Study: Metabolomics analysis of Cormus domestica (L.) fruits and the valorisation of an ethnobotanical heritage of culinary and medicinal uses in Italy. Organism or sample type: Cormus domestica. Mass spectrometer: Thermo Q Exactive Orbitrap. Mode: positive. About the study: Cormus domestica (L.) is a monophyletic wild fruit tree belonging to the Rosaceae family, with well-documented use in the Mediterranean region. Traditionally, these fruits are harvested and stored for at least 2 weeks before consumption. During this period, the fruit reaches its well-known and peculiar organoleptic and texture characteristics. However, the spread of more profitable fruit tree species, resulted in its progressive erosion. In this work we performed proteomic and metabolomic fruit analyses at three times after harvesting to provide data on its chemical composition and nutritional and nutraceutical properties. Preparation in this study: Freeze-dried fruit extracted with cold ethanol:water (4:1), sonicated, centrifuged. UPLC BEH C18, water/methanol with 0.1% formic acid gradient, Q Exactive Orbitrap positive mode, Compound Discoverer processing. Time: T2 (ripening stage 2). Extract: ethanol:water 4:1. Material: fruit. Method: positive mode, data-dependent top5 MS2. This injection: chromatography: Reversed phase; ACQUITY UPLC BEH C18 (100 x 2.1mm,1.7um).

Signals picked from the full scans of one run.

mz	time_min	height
367.1961	4.21	7.5e5
313.0292	4.21	6.5e5
271.1151	4.22	2.0e6
225.1093	4.22	1.8e6
177.0545	4.22	1.6e6
281.0995	4.22	1.0e6
145.1222	4.22	7.9e5
293.0995	4.23	3.0e6
273.1308	4.23	2.1e6
141.0908	4.23	2.0e6
234.1698	4.23	1.9e6
387.1624	4.23	1.6e6
218.1749	4.23	1.4e6
271.1515	4.23	1.1e6
183.0625	4.23	1.0e6
288.1441	4.23	9.6e5
189.1120	4.23	8.9e5
397.1467	4.25	3.1e6
297.1308	4.25	2.1e6
213.1122	4.25	1.5e6
505.0951	4.25	9.2e5
169.1222	4.26	4.6e6
205.1433	4.26	2.3e6
250.2012	4.26	1.4e6
207.0626	4.26	1.2e6
157.1222	4.26	1.1e6
291.0862	4.26	1.0e6
597.1813	4.26	9.5e5
283.1152	4.28	5.9e6
313.1393	4.28	5.4e6
317.1207	4.28	3.2e6
306.1911	4.28	2.3e6
371.1675	4.28	2.2e6
312.1652	4.28	1.6e6
278.1598	4.28	1.5e6
299.1465	4.28	8.2e5
149.1171	4.28	6.6e5
123.0439	4.29	5.3e6
360.1651	4.30	4.3e6
366.2362	4.30	2.7e6
163.0752	4.30	2.3e6
344.2543	4.30	1.2e6
195.0987	4.30	1.1e6
165.0909	4.30	1.1e6
357.1518	4.30	1.1e6
367.1363	4.30	8.8e5
253.1409	4.32	2.1e6
239.1251	4.32	1.7e6
297.1672	4.32	1.5e6
451.1233	4.32	1.3e6
243.0650	4.32	1.0e6
173.1171	4.32	6.5e5
431.1887	4.32	6.0e5
216.1593	4.33	5.8e6
225.1094	4.33	5.3e6
171.1018	4.33	5.2e6
125.0960	4.33	4.1e6
271.0600	4.33	3.2e6
188.1280	4.33	2.8e6
155.0702	4.33	1.7e6
235.0939	4.33	1.5e6
258.1699	4.33	1.1e6
220.1542	4.33	1.1e6
358.2698	4.33	8.9e5
248.1855	4.33	8.7e5
230.1386	4.33	8.4e5
403.1573	4.34	1.5e6
185.1174	4.34	1.4e6
229.1044	4.34	1.2e6
219.0626	4.34	1.1e6
369.1518	4.34	8.2e5
197.0812	4.34	8.0e5
237.0733	4.34	6.2e5
125.0388	4.36	3.8e6
265.1046	4.36	2.8e6
277.1523	4.36	2.5e6
309.1308	4.36	2.4e6
297.1308	4.36	1.8e6
129.0909	4.36	1.6e6
255.1702	4.36	1.4e6
260.1493	4.36	1.4e6
288.1805	4.36	1.3e6
372.1863	4.36	8.9e5
299.0891	4.36	8.5e5
332.2067	4.36	8.2e5
284.1185	4.36	7.8e5
349.1833	4.37	5.8e6
344.2279	4.37	5.3e6
271.1152	4.37	4.9e6
290.1598	4.37	3.8e6
281.1360	4.37	3.6e6
318.1911	4.37	3.0e6
351.1413	4.37	2.4e6
327.2013	4.37	2.1e6
273.1324	4.37	1.6e6
363.1624	4.37	1.6e6
379.0999	4.37	1.5e6
185.0809	4.37	1.4e6
358.2069	4.37	1.2e6
250.2012	4.37	1.0e6
